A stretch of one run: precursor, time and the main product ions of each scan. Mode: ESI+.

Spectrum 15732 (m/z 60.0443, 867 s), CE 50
42.034 | 2; 43.018 | 40; 60.044 | 100

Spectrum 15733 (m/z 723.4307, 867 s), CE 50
107.913 | 44; 110.071 | 100; 165.821 | 48; 309.224 | 52

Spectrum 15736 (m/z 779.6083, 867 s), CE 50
405.021 | 93; 425.091 | 81; 451.139 | 87; 457.731 | 100; 535.702 | 79; 545.200 | 99; 556.338 | 92; 586.423 | 73; 590.597 | 82; 605.363 | 95; 636.557 | 88; 678.366 | 93; 696.581 | 95; 747.800 | 85

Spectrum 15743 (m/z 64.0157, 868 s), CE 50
63.252 | 100

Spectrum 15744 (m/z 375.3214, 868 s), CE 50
52.131 | 88; 66.716 | 100; 77.860 | 95; 84.931 | 97; 93.423 | 93; 115.751 | 90

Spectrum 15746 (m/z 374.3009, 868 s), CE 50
61.605 | 69; 65.577 | 60; 91.447 | 62; 91.648 | 62; 94.344 | 56; 193.438 | 62; 228.416 | 100; 248.335 | 73; 271.450 | 60; 339.036 | 59; 346.539 | 66

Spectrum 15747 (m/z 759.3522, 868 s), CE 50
403.164 | 89; 423.582 | 96; 435.479 | 84; 462.267 | 100; 553.509 | 83; 557.648 | 88; 570.478 | 87; 580.045 | 89; 588.904 | 90; 639.977 | 84; 642.336 | 83; 660.249 | 91; 660.940 | 91; 709.140 | 91

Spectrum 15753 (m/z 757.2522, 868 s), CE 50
84.081 | 76; 86.096 | 39; 94.998 | 39; 110.071 | 100; 120.081 | 37; 474.184 | 29

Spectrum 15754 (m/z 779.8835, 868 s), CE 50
778.976 | 93; 3314.528 | 100

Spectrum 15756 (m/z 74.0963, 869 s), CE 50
46.065 | 11; 74.096 | 100

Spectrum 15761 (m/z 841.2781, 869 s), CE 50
409.787 | 100; 538.235 | 82

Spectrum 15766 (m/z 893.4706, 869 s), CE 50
733.576 | 100

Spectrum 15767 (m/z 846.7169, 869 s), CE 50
92.702 | 24; 110.071 | 100; 232.737 | 26; 376.340 | 24; 389.503 | 25

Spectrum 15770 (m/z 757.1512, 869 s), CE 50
84.081 | 72; 86.096 | 53; 110.071 | 100; 120.080 | 54; 129.103 | 59; 287.790 | 37; 297.961 | 34; 439.371 | 38

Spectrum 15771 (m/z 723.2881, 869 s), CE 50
110.071 | 100; 121.083 | 59; 205.160 | 55; 244.180 | 70; 270.054 | 65; 321.266 | 65

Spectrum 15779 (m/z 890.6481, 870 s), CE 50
767.466 | 100

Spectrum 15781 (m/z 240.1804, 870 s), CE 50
52.807 | 81; 53.683 | 78; 61.841 | 84; 62.263 | 73; 64.099 | 84; 84.833 | 74; 85.139 | 100

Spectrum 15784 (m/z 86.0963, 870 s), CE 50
56.295 | 28; 86.097 | 100

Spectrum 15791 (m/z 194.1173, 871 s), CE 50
58.065 | 25; 107.049 | 22; 132.822 | 8; 135.044 | 100; 194.117 | 52

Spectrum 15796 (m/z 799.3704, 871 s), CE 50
411.103 | 100; 762.242 | 99

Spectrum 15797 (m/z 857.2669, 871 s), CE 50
1103.992 | 86; 1972.906 | 100

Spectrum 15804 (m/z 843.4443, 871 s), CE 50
591.152 | 75; 635.580 | 100

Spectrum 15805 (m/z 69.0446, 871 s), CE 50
69.045 | 100

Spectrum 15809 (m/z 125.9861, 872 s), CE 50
81.033 | 36; 95.962 | 38; 108.044 | 100

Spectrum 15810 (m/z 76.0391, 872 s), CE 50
45.145 | 43; 52.187 | 43; 54.484 | 47; 60.373 | 46; 62.384 | 41; 62.726 | 42; 76.039 | 100

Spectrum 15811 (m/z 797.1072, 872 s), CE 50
404.397 | 78; 405.308 | 72; 463.958 | 65; 477.086 | 71; 490.157 | 67; 512.467 | 74; 536.860 | 61; 590.547 | 66; 597.646 | 100; 605.393 | 79; 616.496 | 68; 618.325 | 85; 649.362 | 71; 650.888 | 72; 663.645 | 64; 671.053 | 65; 682.334 | 76; 724.955 | 77

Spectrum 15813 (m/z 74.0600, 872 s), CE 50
46.065 | 100; 74.060 | 8

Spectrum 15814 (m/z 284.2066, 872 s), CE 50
82.150 | 92; 87.154 | 86; 88.691 | 100; 146.821 | 86; 197.844 | 98; 232.604 | 92; 264.702 | 99

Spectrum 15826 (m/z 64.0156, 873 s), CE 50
43.603 | 100; 44.070 | 94; 49.845 | 89

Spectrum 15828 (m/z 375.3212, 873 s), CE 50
50.209 | 81; 106.117 | 91; 159.305 | 89; 197.997 | 100; 310.558 | 86

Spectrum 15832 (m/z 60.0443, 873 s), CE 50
42.034 | 1; 43.018 | 33; 60.044 | 100

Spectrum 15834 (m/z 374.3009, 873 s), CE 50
90.633 | 96; 126.437 | 86; 129.108 | 85; 136.314 | 97; 182.070 | 100

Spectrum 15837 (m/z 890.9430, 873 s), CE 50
767.442 | 100; 887.002 | 84

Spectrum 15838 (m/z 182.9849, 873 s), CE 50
41.768 | 87; 43.297 | 77; 46.259 | 86; 62.591 | 73; 65.970 | 83; 66.598 | 78; 68.313 | 75; 94.506 | 98; 104.646 | 82; 113.965 | 100

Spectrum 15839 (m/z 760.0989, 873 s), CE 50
84.081 | 24; 86.096 | 43; 110.072 | 100; 666.250 | 26

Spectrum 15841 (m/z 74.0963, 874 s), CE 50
46.065 | 11; 74.096 | 100

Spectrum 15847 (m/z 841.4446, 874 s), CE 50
400.667 | 54; 411.496 | 49; 416.379 | 50; 429.694 | 50; 430.278 | 50; 431.084 | 44; 462.904 | 54; 513.270 | 50; 593.826 | 51; 613.568 | 49; 632.677 | 44; 654.360 | 100; 666.562 | 50; 723.453 | 49; 768.122 | 52; 816.580 | 58; 833.078 | 51

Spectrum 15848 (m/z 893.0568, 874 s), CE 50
893.122 | 100; 1105.993 | 84; 1217.890 | 98; 2100.819 | 93; 3312.259 | 91

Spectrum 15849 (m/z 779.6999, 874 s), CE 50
2244.658 | 75; 2587.288 | 100

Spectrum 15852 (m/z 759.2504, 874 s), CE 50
467.345 | 100; 657.790 | 98

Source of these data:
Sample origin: Homo sapiens (uninfected)
Acquired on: Thermo Orbitrap Exploris 240
This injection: time: 12 h; treatment: vehicle (DMSO); health: uninfected; material: red blood cells; chromatography: HILIC; Atlantis Premier BEH Z-HILIC (100 x 2.1mm, 1.7um)
Study: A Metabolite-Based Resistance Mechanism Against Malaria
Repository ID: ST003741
